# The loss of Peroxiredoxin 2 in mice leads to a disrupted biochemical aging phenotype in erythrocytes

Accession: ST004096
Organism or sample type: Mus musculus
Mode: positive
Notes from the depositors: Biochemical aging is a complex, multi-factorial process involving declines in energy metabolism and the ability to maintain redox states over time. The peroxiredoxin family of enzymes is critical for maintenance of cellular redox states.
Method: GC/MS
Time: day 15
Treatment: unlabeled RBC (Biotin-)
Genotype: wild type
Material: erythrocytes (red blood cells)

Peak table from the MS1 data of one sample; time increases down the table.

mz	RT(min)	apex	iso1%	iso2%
133.1	8.15	1.1e5	-	-
214.0	8.15	6.3e4	-	-
84.1	8.15	6.1e4	-	-
55.1	8.15	6.0e4	-	-
72.1	8.19	1.1e5	-	-
209.1	8.19	9.2e4	-	-
98.1	8.19	7.1e4	-	-
148.2	8.21	1.1e5	-	-
314.2	8.22	1.3e5	21	-
191.1	8.24	9.2e4	-	-
146.4	8.24	7.0e4	-	-
96.1	8.25	6.5e4	-	-
206.6	8.28	1.1e5	-	-
281.1	8.28	1.1e5	-	-
221.2	8.28	8.9e4	-	-
131.1	8.28	6.9e4	-	-
341.2	8.28	6.3e4	-	-
96.1	8.29	7.6e4	-	-
206.0	8.29	6.4e4	-	-
263.2	8.30	2.5e5	-	-
264.2	8.30	8.1e4	27	-
280.6	8.32	6.3e4	-	-
76.0	8.35	8.4e4	-	-
148.0	8.35	8.9e4	-	-
149.0	8.35	6.4e4	-	-
96.0	8.36	8.2e4	-	-
133.2	8.37	9.4e4	-	-
76.6	8.37	7.4e4	-	-
171.3	8.38	5.9e4	15	26
206.5	8.38	1.5e5	-	-
100.0	8.38	1.4e5	-	-
143.1	8.38	1.2e5	-	-
72.1	8.38	8.8e4	-	-
314.3	8.38	8.7e4	-	-
329.3	8.38	8.5e4	-	-
116.0	8.39	7.4e4	-	-
114.3	8.39	6.9e4	-	-
299.2	8.40	8.0e4	-	-
280.8	8.40	6.3e4	-	-
66.1	8.42	6.9e4	-	-
72.7	8.43	1.7e5	-	-
146.3	8.45	7.2e4	-	-
119.0	8.46	5.8e4	-	-
192.1	8.46	6.5e4	-	-
149.1	8.47	7.2e4	-	-
191.2	8.47	8.6e4	-	-
148.2	8.48	1.1e5	-	-
206.6	8.48	1.5e5	-	-
260.3	8.48	1.0e5	-	-
193.0	8.48	7.5e4	-	-
147.9	8.49	7.0e4	-	-
214.3	8.51	7.4e4	-	-
96.2	8.52	7.8e4	-	-
299.2	8.52	7.8e4	-	-
116.2	8.52	6.1e4	-	-
72.1	8.55	9.0e4	-	-
221.3	8.56	5.8e4	-	-
58.0	8.57	1.2e5	-	-
58.2	8.57	7.9e4	-	-
84.1	8.57	6.7e4	-	-
146.4	8.59	7.6e4	-	-
74.2	8.60	7.4e4	-	-
149.1	8.62	7.3e4	-	-
209.2	8.65	8.8e4	-	-
74.1	8.66	8.4e4	-	-
96.0	8.66	7.4e4	-	-
299.1	8.67	1.8e5	-	-
368.9	8.67	1.2e5	-	-
69.1	8.67	8.3e4	-	-
225.2	8.67	6.7e4	25	-
300.2	8.67	6.6e4	-	-
192.1	8.67	6.1e4	-	-
133.0	8.67	1.3e5	-	-
217.1	8.67	1.1e5	21	-
211.1	8.68	2.4e5	17	-
205.4	8.69	6.3e4	-	-
210.2	8.69	5.9e4	-	-
206.2	8.69	9.3e4	-	-
131.1	8.70	7.0e4	-	-
188.2	8.71	6.1e4	-	-
281.2	8.72	1.2e5	-	-
221.2	8.72	6.4e4	-	-
133.0	8.73	8.1e4	-	-
191.1	8.73	7.3e4	-	-
208.1	8.73	2.0e5	-	-
69.1	8.74	6.7e4	-	-
96.1	8.75	9.8e4	-	-
206.2	8.76	7.6e4	-	-
69.0	8.79	7.8e4	-	-
129.1	8.79	6.1e4	-	-
102.1	8.79	1.3e5	-	-
218.2	8.79	8.9e4	-	-
216.1	8.79	8.3e4	-	-
115.1	8.79	8.3e4	-	-
162.3	8.79	6.1e4	-	-
117.1	8.80	9.5e4	-	-
204.0	8.80	6.6e4	-	-
140.0	8.80	6.3e4	-	-
72.6	8.80	2.7e5	-	-
77.0	8.81	1.2e5	-	-
